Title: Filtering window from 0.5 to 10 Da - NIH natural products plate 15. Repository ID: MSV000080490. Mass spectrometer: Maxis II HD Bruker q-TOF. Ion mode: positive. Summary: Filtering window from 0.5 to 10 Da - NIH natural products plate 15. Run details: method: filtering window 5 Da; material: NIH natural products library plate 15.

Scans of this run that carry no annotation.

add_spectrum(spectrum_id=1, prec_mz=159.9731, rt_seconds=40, data=[(79.0233, 100), (80.0256, 37), (81.0190, 77)])

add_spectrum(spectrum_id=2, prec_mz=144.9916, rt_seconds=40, data=[(62.0206, 6), (70.9598, 5), (79.0234, 5), (90.9513, 4), (105.9830, 11), (107.0013, 5), (114.9884, 27), (115.9860, 5), (116.0064, 14), (116.9094, 11), (122.9975, 7), (123.9939, 100), (124.9925, 13), (125.0137, 6), (134.9229, 47), (144.9901, 6)])

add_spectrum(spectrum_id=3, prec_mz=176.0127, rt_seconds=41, data=[(95.0113, 3), (97.9963, 12), (101.0052, 12), (107.0017, 26), (116.0077, 100), (117.0056, 11), (118.0031, 4), (125.0128, 34), (126.0115, 5), (137.0040, 16), (146.0099, 47), (147.0073, 7)])

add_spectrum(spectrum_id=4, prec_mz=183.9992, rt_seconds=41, data=[(105.9826, 4), (114.9880, 12), (122.9961, 3), (123.0151, 4), (123.9939, 37), (124.9928, 5), (143.9930, 7), (144.9910, 100), (145.9891, 18), (150.9538, 3), (153.0175, 7), (153.9958, 11), (154.9955, 7), (168.9650, 6)])

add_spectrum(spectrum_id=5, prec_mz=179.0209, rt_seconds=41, data=[(101.0053, 100), (102.0068, 4), (103.0007, 4), (107.0010, 4), (107.9995, 4), (116.0071, 19), (117.0055, 18), (118.0036, 5), (125.0131, 10), (126.0109, 9), (138.0025, 6), (139.0131, 4), (140.0132, 15), (146.0101, 10), (147.0077, 24), (148.0057, 6)])

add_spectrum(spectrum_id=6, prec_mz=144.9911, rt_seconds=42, data=[(62.0216, 7), (79.0233, 8), (90.9485, 5), (95.0120, 3), (105.9820, 4), (107.0002, 4), (114.9878, 24), (115.9802, 5), (116.0076, 27), (116.9102, 10), (122.9939, 8), (123.9937, 100), (124.9926, 13), (125.0127, 7), (132.9270, 4), (134.9225, 50), (144.9908, 7)])

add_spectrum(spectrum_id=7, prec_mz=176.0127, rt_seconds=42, data=[(97.9960, 9), (101.0051, 28), (107.0017, 24), (107.9996, 4), (116.0076, 100), (117.0054, 10), (118.0032, 4), (125.0130, 41), (126.0112, 4), (137.0039, 30), (138.0021, 5), (146.0101, 93), (147.0080, 15), (148.0058, 3)])

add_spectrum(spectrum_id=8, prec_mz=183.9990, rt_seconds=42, data=[(79.0228, 4), (105.9825, 4), (114.9878, 11), (116.0072, 4), (123.0152, 6), (123.9939, 41), (124.9924, 5), (143.9929, 7), (144.9911, 100), (145.9890, 19), (146.9866, 3), (150.9541, 3), (153.0175, 8), (153.9963, 11), (154.9954, 7), (155.9944, 3), (168.9648, 6)])

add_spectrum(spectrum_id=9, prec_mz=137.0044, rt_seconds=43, data=[(79.0226, 29), (86.0048, 4), (95.0101, 6), (97.9958, 6), (107.0016, 13), (109.0128, 34), (116.0068, 100), (117.0053, 7), (118.0174, 54), (125.0130, 39), (126.0154, 3), (130.0069, 5), (132.0028, 6)])

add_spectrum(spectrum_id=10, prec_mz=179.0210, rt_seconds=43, data=[(101.0051, 100), (102.0072, 3), (103.0006, 4), (107.9996, 3), (116.0071, 18), (117.0054, 15), (118.0039, 5), (125.0127, 9), (126.0116, 7), (137.0037, 3), (138.0016, 7), (139.0133, 4), (140.0131, 15), (146.0093, 7), (147.0084, 23), (148.0065, 5)])

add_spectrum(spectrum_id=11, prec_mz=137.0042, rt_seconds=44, data=[(61.0115, 4), (63.9975, 3), (78.9996, 4), (79.0227, 59), (86.0044, 7), (95.0112, 26), (97.0074, 6), (97.9991, 3), (100.0055, 8), (101.0082, 6), (104.0146, 7), (107.0004, 16), (108.0162, 5), (109.0127, 59), (110.0112, 10), (116.0072, 75), (117.0031, 12), (118.0180, 100), (118.0620, 4), (119.0192, 7), (120.9897, 6), (124.9671, 5), (125.0113, 36), (126.0132, 3), (132.0006, 3)])

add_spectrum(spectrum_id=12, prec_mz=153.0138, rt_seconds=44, data=[(79.0228, 67), (101.0155, 17), (109.0119, 8), (110.0208, 21), (114.0079, 6), (118.0174, 11), (123.0102, 100), (124.0074, 12), (131.0172, 3), (132.0163, 36), (133.0118, 5), (141.0190, 10), (150.9530, 30), (153.0127, 23)])

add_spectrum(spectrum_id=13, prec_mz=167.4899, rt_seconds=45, data=[(62.0186, 9), (62.9918, 5), (78.0148, 12), (79.0234, 10), (89.9396, 6), (93.0398, 13), (105.9839, 5), (107.9523, 4), (108.0180, 48), (109.0181, 6), (114.9880, 17), (116.0063, 8), (123.9938, 100), (124.9916, 11), (125.0119, 5), (129.0149, 13), (131.0115, 8), (134.9221, 24), (134.9576, 30), (138.0201, 60), (139.0197, 25), (144.9907, 97), (145.9890, 22), (149.9462, 4), (150.9544, 21), (152.9332, 7), (152.9694, 9), (153.9950, 10)])

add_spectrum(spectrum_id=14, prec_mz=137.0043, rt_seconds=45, data=[(79.0225, 36), (95.0143, 3), (97.9948, 5), (100.0044, 4), (107.0026, 11), (108.0171, 3), (109.0128, 44), (110.0112, 8), (116.0073, 100), (117.0056, 10), (118.0187, 65), (119.0165, 4), (123.9929, 4), (125.0132, 42), (126.0153, 7), (130.0078, 5), (132.0050, 6)])

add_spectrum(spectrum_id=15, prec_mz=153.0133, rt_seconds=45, data=[(79.0234, 59), (101.0155, 13), (109.0137, 6), (110.0199, 16), (114.0046, 4), (118.0165, 8), (123.0105, 100), (124.0071, 8), (131.0154, 5), (132.0152, 24), (133.0139, 4), (141.0189, 13), (150.9542, 25), (153.0113, 20)])

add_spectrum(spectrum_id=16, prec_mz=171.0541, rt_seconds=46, data=[(79.0231, 15), (93.0386, 100), (94.0423, 5), (95.0353, 6), (139.0201, 14)])

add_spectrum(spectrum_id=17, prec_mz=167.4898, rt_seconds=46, data=[(62.0190, 8), (78.0158, 7), (79.0228, 13), (89.9416, 5), (90.9504, 4), (105.9818, 4), (108.0177, 39), (109.0181, 10), (114.9877, 14), (116.0079, 7), (123.9935, 100), (124.9925, 12), (129.0155, 13), (130.0160, 4), (131.0095, 8), (134.9225, 17), (134.9583, 18), (136.9539, 5), (137.0137, 4), (138.0200, 56), (139.0190, 17), (144.9909, 62), (145.9877, 18), (149.9449, 6), (150.9541, 12), (152.9327, 8), (153.9949, 4), (154.9968, 4)])

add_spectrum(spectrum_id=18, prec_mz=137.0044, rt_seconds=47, data=[(79.0238, 42), (95.0161, 3), (97.9948, 5), (100.0073, 4), (107.0012, 14), (108.0212, 4), (109.0114, 31), (116.0063, 100), (117.0049, 7), (118.0172, 47), (119.0152, 4), (125.0139, 36), (126.0129, 6), (130.0074, 4), (132.0037, 3), (137.0030, 6)])

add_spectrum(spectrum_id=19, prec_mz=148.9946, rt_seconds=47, data=[(61.0132, 36), (78.0143, 26), (79.0239, 40), (89.0627, 30), (96.0115, 14), (101.0088, 14), (108.0233, 14), (113.9920, 23), (116.0061, 52), (116.9655, 17), (117.0057, 100), (118.0020, 47), (123.9945, 84), (124.9915, 41), (125.0140, 64), (125.9942, 31), (126.0122, 54), (127.0093, 43), (132.0103, 22), (133.0831, 18), (134.9217, 21), (134.9565, 19), (138.0196, 27), (139.0090, 24), (146.9833, 21), (147.0094, 78)])

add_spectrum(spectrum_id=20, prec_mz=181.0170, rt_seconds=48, data=[(101.0051, 100), (102.0070, 4), (103.0004, 7), (114.9879, 5), (122.9964, 4), (123.9936, 29), (140.0127, 13), (143.9928, 9), (144.9908, 69), (153.9962, 8), (168.9664, 5)])

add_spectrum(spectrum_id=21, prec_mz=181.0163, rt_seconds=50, data=[(101.0051, 100), (102.0075, 4), (103.0007, 6), (114.9875, 5), (122.9968, 4), (123.9938, 25), (140.0127, 11), (143.9933, 8), (144.9906, 62), (153.0188, 3), (153.9971, 9), (168.9652, 4)])

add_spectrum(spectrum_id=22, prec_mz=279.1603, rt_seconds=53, data=[(79.0229, 11), (80.0262, 7), (85.0292, 50), (91.0423, 10), (97.0305, 23), (109.0328, 7), (125.1066, 6), (127.0405, 32), (141.0576, 12), (142.0914, 7), (145.0529, 100), (146.0564, 8), (149.0247, 26), (150.0302, 7), (162.9741, 8), (163.0623, 44), (167.0763, 6), (167.1067, 7), (180.0919, 18), (201.1078, 7), (202.0370, 7), (203.9954, 8), (218.9887, 8), (234.9960, 8), (237.0901, 7), (262.1355, 19), (263.1469, 10), (276.0247, 6)])

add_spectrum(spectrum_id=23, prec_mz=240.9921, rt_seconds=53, data=[(84.9612, 18), (134.9856, 4), (160.9604, 3), (160.9888, 5), (162.9768, 100), (163.9806, 12), (164.9695, 3), (178.9702, 15), (180.9880, 66), (181.0887, 7), (181.9935, 4), (182.9857, 5), (190.9505, 6), (198.9991, 20), (210.9877, 5), (238.9758, 5), (239.1322, 3), (240.9882, 4)])

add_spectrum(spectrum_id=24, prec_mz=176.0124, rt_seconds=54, data=[(97.9958, 8), (101.0048, 31), (107.0017, 22), (116.0076, 100), (117.0056, 11), (118.0036, 3), (125.0130, 44), (126.0117, 5), (137.0047, 35), (138.0031, 4), (140.0131, 3), (146.0101, 94), (147.0076, 16)])

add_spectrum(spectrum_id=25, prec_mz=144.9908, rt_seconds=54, data=[(62.0207, 8), (79.0236, 6), (105.9808, 6), (107.0024, 8), (113.9960, 3), (114.9886, 19), (116.0083, 59), (116.9107, 8), (117.0060, 7), (120.0036, 3), (122.9956, 7), (123.9939, 100), (124.9921, 11), (125.0133, 27), (132.9272, 3), (133.0008, 3), (134.9219, 47), (144.9904, 5)])

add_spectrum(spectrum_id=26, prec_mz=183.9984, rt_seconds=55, data=[(79.0231, 6), (105.9825, 6), (114.9879, 17), (122.9957, 5), (123.9941, 75), (124.9924, 11), (134.9227, 5), (143.9947, 6), (144.9907, 100), (145.9883, 17), (150.9537, 7), (153.9957, 13), (154.9955, 6), (167.9573, 5), (168.9647, 14)])

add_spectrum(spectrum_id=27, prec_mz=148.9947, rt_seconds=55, data=[(105.0724, 36), (105.9838, 7), (106.0747, 4), (107.9997, 3), (109.0662, 12), (116.0055, 5), (116.9675, 6), (117.0036, 7), (118.0041, 5), (123.9958, 22), (125.0116, 5), (125.9914, 5), (126.0042, 5), (127.0101, 5), (132.0045, 5), (133.0668, 100), (136.9231, 3), (139.0162, 3), (147.0066, 5)])

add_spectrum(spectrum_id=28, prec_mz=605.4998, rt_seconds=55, data=[(137.9250, 4), (150.9543, 10), (152.9501, 100), (153.9500, 6), (154.9470, 7), (168.9637, 6), (170.9603, 77), (172.9586, 5), (188.9699, 4), (527.4935, 13), (527.9832, 4), (545.4981, 12), (545.9987, 5), (546.4862, 4)])

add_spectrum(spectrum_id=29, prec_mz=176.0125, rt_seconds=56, data=[(97.9963, 8), (101.0051, 34), (107.0015, 22), (116.0076, 100), (117.0055, 11), (125.0132, 40), (126.0116, 5), (137.0042, 31), (138.0011, 4), (140.0131, 4), (146.0101, 93), (147.0075, 14)])

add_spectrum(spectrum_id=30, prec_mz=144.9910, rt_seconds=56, data=[(62.0213, 8), (72.9392, 5), (79.0234, 5), (88.9659, 3), (105.9838, 9), (106.9814, 3), (107.0008, 10), (114.9888, 16), (116.0071, 53), (116.9133, 12), (122.9942, 9), (123.9937, 100), (124.9942, 11), (125.0114, 20), (134.9219, 37), (136.9177, 3)])

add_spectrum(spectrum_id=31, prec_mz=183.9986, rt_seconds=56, data=[(114.9883, 7), (122.9965, 3), (123.9941, 41), (124.9920, 5), (143.9926, 7), (144.9910, 100), (145.9889, 19), (150.9529, 3), (153.9962, 14), (154.9963, 7), (168.9646, 6)])

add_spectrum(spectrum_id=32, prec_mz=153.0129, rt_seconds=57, data=[(79.0234, 55), (101.0159, 18), (105.0717, 32), (106.0762, 3), (107.0479, 4), (109.0145, 8), (109.0670, 7), (110.0211, 11), (114.0073, 4), (118.0181, 9), (123.0106, 100), (124.0092, 12), (131.0175, 5), (132.0154, 37), (133.0670, 57), (134.0708, 8), (141.0188, 12), (150.9535, 24), (151.0785, 51), (153.0138, 34)])

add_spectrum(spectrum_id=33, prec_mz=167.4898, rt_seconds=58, data=[(72.9374, 5), (78.0156, 15), (79.0219, 6), (90.9510, 7), (105.9808, 6), (108.0183, 41), (109.0189, 13), (114.9872, 23), (116.0100, 5), (117.0228, 6), (120.0833, 11), (123.9940, 100), (124.9907, 5), (125.0109, 10), (129.0160, 6), (131.0099, 9), (134.9211, 14), (134.9571, 19), (138.0200, 42), (139.0172, 20), (140.0142, 5), (144.9910, 95), (145.9886, 13), (149.9497, 6), (150.0306, 5), (150.9538, 22), (152.9692, 8), (153.9969, 11)])

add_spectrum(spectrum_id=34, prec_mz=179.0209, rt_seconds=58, data=[(101.0050, 100), (102.0071, 3), (103.0009, 4), (116.0074, 13), (117.0050, 13), (118.0037, 4), (125.0133, 6), (126.0118, 6), (138.0023, 5), (140.0129, 9), (146.0098, 8), (147.0079, 19), (148.0044, 3)])

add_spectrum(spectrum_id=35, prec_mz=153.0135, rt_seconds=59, data=[(79.0233, 51), (101.0156, 9), (105.0728, 24), (106.0738, 5), (107.0500, 4), (109.0132, 5), (109.0658, 10), (110.0195, 12), (114.0050, 7), (118.0165, 11), (123.0103, 100), (124.0086, 7), (131.0174, 4), (132.0166, 26), (133.0150, 5), (133.0679, 57), (134.0732, 10), (141.0180, 15), (150.9541, 19), (151.0770, 47), (153.0132, 32)])

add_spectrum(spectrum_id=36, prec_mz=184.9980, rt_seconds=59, data=[(79.0232, 4), (114.9885, 9), (122.9960, 3), (123.9939, 43), (124.9927, 6), (143.9925, 5), (144.9908, 100), (145.9891, 18), (150.9540, 3), (153.9963, 13), (154.9956, 7), (168.9650, 7)])

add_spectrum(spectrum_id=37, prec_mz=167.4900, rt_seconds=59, data=[(78.0164, 7), (79.0228, 10), (108.0181, 15), (109.0145, 5), (114.9865, 12), (123.9941, 66), (124.9930, 9), (125.0139, 3), (129.0142, 6), (130.0127, 3), (134.9602, 6), (138.0202, 46), (139.0193, 18), (144.9901, 100), (145.9875, 11), (146.0146, 4), (149.9462, 3), (150.9536, 14), (153.9969, 19), (154.9925, 4)])

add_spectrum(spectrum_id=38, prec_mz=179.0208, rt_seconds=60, data=[(101.0052, 100), (103.0015, 5), (116.0067, 11), (117.0053, 11), (125.0130, 5), (126.0111, 5), (138.0025, 6), (140.0129, 8), (146.0098, 7), (147.0080, 17), (148.0058, 3)])

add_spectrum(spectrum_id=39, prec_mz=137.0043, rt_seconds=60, data=[(79.0220, 42), (91.0554, 3), (95.0099, 9), (97.9954, 3), (104.0164, 6), (107.0019, 19), (109.0127, 25), (110.0106, 6), (116.0068, 100), (117.0056, 10), (118.0180, 35), (119.0137, 3), (123.9969, 3), (125.0128, 67), (126.0118, 5), (132.0022, 6)])

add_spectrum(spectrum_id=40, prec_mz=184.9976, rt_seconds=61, data=[(79.0230, 4), (107.0541, 10), (114.9880, 10), (123.9938, 41), (124.9927, 4), (143.9921, 6), (144.9908, 100), (145.9884, 19), (150.9538, 4), (153.9962, 12), (154.9954, 8), (168.9654, 7)])

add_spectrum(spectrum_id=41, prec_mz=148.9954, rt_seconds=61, data=[(79.0236, 6), (105.0716, 19), (107.9980, 7), (108.0193, 6), (109.0655, 7), (114.9906, 9), (115.0564, 4), (115.9850, 4), (116.0075, 11), (117.0049, 7), (118.0064, 8), (119.0027, 6), (123.9925, 26), (124.9909, 5), (125.0125, 5), (125.9921, 4), (126.0135, 6), (126.9949, 4), (128.0161, 5), (130.0149, 5), (130.0951, 3), (131.0138, 3), (133.0676, 100), (134.0699, 7), (136.0028, 4), (138.0230, 16), (147.0064, 10)])

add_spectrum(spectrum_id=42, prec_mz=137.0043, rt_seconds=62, data=[(79.0231, 38), (95.0127, 4), (100.0076, 6), (107.0011, 24), (107.9952, 4), (109.0120, 24), (110.0089, 3), (116.0074, 100), (117.0066, 11), (118.0194, 33), (123.9942, 5), (125.0129, 36), (132.0010, 3), (137.0059, 4)])

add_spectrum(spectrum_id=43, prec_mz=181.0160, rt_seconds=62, data=[(101.0050, 100), (102.0081, 4), (103.0005, 8), (114.9878, 4), (123.9936, 15), (140.0127, 9), (143.9930, 5), (144.9908, 43), (153.9969, 7)])

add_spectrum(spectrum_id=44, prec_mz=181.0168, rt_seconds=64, data=[(101.0050, 100), (102.0072, 5), (103.0009, 6), (114.9877, 9), (122.9957, 5), (123.9938, 33), (140.0135, 12), (143.9926, 7), (144.9902, 43), (150.9529, 3), (153.9979, 5), (168.9640, 6)])

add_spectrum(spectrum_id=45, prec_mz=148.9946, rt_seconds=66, data=[(72.9410, 8), (80.9456, 8), (105.9801, 6), (107.0549, 6), (107.9999, 8), (108.0202, 8), (109.0442, 6), (109.0486, 9), (114.9883, 20), (116.0089, 36), (116.9145, 8), (117.0043, 26), (117.9999, 11), (121.0270, 7), (123.9938, 100), (124.9956, 19), (125.0133, 23), (126.0139, 8), (130.9681, 7), (132.0071, 14), (133.0674, 21), (134.0055, 7), (134.9239, 10), (138.0056, 9), (138.0221, 13), (138.9904, 7), (139.0201, 7), (147.0104, 23)])

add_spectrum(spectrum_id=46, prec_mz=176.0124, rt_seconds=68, data=[(97.9961, 8), (101.0051, 37), (107.0018, 21), (116.0074, 100), (117.0056, 11), (118.0037, 3), (125.0128, 43), (126.0122, 5), (137.0043, 29), (138.0027, 6), (140.0127, 4), (146.0102, 98), (147.0079, 17), (148.0050, 4)])

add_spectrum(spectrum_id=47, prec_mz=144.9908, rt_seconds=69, data=[(62.0199, 5), (70.9585, 9), (72.9391, 5), (79.0207, 13), (95.0099, 7), (104.0170, 5), (105.9815, 11), (107.0016, 15), (114.9893, 30), (115.9775, 5), (116.0068, 70), (116.9106, 22), (117.0067, 9), (120.0000, 3), (122.9996, 6), (123.9936, 100), (124.9936, 18), (125.0133, 25), (126.0121, 4), (132.9269, 6), (132.9987, 7), (134.9227, 57), (136.9194, 5)])

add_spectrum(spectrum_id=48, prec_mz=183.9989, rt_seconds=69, data=[(79.0227, 4), (107.0538, 6), (114.9882, 9), (123.9939, 39), (124.9924, 4), (143.9935, 7), (144.9910, 100), (145.9891, 14), (150.9547, 3), (153.9964, 10), (154.9948, 6), (168.9649, 7)])

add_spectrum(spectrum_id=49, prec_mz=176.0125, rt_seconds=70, data=[(95.0096, 3), (97.9964, 8), (101.0050, 22), (107.0017, 21), (116.0076, 100), (117.0050, 11), (118.0029, 3), (125.0131, 44), (126.0109, 5), (137.0040, 17), (146.0098, 49), (147.0081, 9)])

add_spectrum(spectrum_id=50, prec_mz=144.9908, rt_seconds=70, data=[(70.9584, 3), (78.0147, 4), (79.0228, 5), (84.9600, 3), (105.9820, 5), (106.9997, 6), (114.9879, 15), (115.9843, 4), (116.0068, 61), (116.9122, 9), (117.0051, 6), (120.0052, 6), (122.0197, 4), (122.9984, 7), (123.9937, 100), (124.9930, 14), (125.0148, 26), (126.0135, 4), (134.9232, 33), (144.9908, 3)])

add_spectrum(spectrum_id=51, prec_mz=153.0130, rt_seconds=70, data=[(79.0232, 41), (93.0339, 10), (101.0163, 5), (102.0148, 3), (109.0139, 6), (110.0200, 19), (111.0193, 5), (111.0453, 16), (114.0023, 4), (118.0184, 8), (123.0106, 100), (124.0097, 17), (131.0175, 7), (132.0149, 45), (133.0147, 4), (135.0185, 4), (137.0254, 7), (141.0195, 13), (150.9543, 16), (153.0124, 23)])
